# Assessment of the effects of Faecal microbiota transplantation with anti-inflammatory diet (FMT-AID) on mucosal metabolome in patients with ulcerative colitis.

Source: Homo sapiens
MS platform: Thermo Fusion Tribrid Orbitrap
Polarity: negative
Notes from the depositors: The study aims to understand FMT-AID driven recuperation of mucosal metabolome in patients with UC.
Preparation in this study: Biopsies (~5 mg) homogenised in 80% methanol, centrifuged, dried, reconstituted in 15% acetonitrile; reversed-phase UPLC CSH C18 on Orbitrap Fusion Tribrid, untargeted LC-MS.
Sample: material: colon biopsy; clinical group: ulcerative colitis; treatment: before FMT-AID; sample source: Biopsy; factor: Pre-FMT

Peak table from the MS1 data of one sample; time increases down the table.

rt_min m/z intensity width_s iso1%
6.47 211.918 1.1e4 211 -
6.47 316.532 1.1e4 112 -
6.47 246.937 9.2e3 131 -
6.47 177.019 9.2e3 14 -
6.47 112.004 9.1e3 107 -
6.47 497.273 7.1e3 12 -
6.47 205.087 6.6e3 53 -
6.47 102.949 6.3e3 64 -
6.50 164.927 5.0e4 315 -
6.50 91.013 3.8e4 14 -
6.50 112.999 2.2e4 27 -
6.50 325.862 2.1e4 201 -
6.50 189.113 1.1e4 9 -
6.50 231.871 7.2e3 55 -
6.53 177.957 1.8e4 174 -
6.53 149.045 1.8e4 512 -
6.53 232.915 1.8e4 235 -
6.53 239.056 1.5e4 14 -
6.53 150.983 1.1e4 233 -
6.53 265.851 7.4e3 34 -
6.53 248.910 6.3e3 14 -
6.53 324.882 5.1e3 9 -
6.56 229.874 2.0e4 172 -
6.59 227.013 4.7e4 14 -
6.59 421.013 4.2e4 9 -
6.59 410.984 1.5e4 7 -
6.59 95.025 7.8e3 59 -
6.59 237.908 7.1e3 52 -
6.59 100.926 6.3e3 32 -
6.59 286.909 6.3e3 18 -
6.59 234.912 6.0e3 28 -
6.62 206.973 4.9e4 320 -
6.62 146.961 4.8e4 324 -
6.62 438.003 2.6e4 9 -
6.62 90.995 2.5e4 9 -
6.62 428.252 1.8e4 7 -
6.62 552.273 1.4e4 9 -
6.62 431.234 1.3e4 16 -
6.62 89.026 1.2e4 71 -
6.62 506.959 1.0e4 7 -
6.62 183.030 7.3e3 44 -
6.65 312.157 6.6e4 12 16
6.65 126.031 1.9e4 410 -
6.65 769.860 1.6e4 12 66
6.65 444.247 1.2e4 9 -
6.65 174.961 9.2e3 32 -
6.65 137.036 8.6e3 82 -
6.65 283.913 6.9e3 25 -
6.65 108.045 6.7e3 18 -
6.68 661.783 7.6e4 9 53
6.68 91.013 5.0e4 25 -
6.68 669.765 1.8e4 7 -
6.68 72.310 1.4e4 7 -
6.68 677.247 1.4e4 7 -
6.68 125.036 1.3e4 366 -
6.68 199.007 1.1e4 183 -
6.68 156.895 7.0e3 23 -
6.68 134.865 6.9e3 75 -
6.68 389.041 6.8e3 7 -
6.71 818.890 6.6e4 7 94
6.71 387.225 4.5e4 12 -
6.71 146.923 3.6e4 7 -
6.71 669.467 2.7e4 11 38
6.71 672.773 2.3e4 9 51
6.71 271.929 1.0e4 174 -
6.71 232.932 8.9e3 128 -
6.71 261.125 8.0e3 32 -
6.71 208.934 7.6e3 37 -
6.71 222.947 6.6e3 25 -
6.71 90.908 6.5e3 115 -
6.74 91.002 4.2e4 12 -
6.74 178.949 2.6e4 336 -
6.74 385.874 1.6e4 133 -
6.74 136.040 1.3e4 434 -
6.74 632.225 8.5e3 9 -
6.74 315.834 5.3e3 14 -
6.77 376.152 7.0e4 9 22
6.77 188.093 5.9e4 12 -
6.77 90.994 4.8e4 11 -
6.77 181.048 3.5e4 9 -
6.77 91.013 3.2e4 5 -
6.77 332.125 1.8e4 9 -
6.77 205.035 1.8e4 215 -
6.77 249.036 9.4e3 7 -
6.77 279.857 6.7e3 34 -
6.77 411.225 6.4e3 12 -
6.77 179.071 6.0e3 25 -
6.80 683.447 2.5e4 11 37
6.80 194.046 2.4e4 133 -
6.80 112.999 1.5e4 11 -
6.80 458.106 1.1e4 14 -
6.80 121.066 7.4e3 50 -
6.80 196.062 6.3e3 39 -
6.80 214.049 5.8e3 28 -
6.83 250.072 2.5e4 25 -
6.83 209.085 2.2e4 11 -
6.83 143.071 1.9e4 114 -
6.83 326.209 1.4e4 9 -
6.83 174.961 9.4e3 25 -
6.83 394.891 8.4e3 39 -
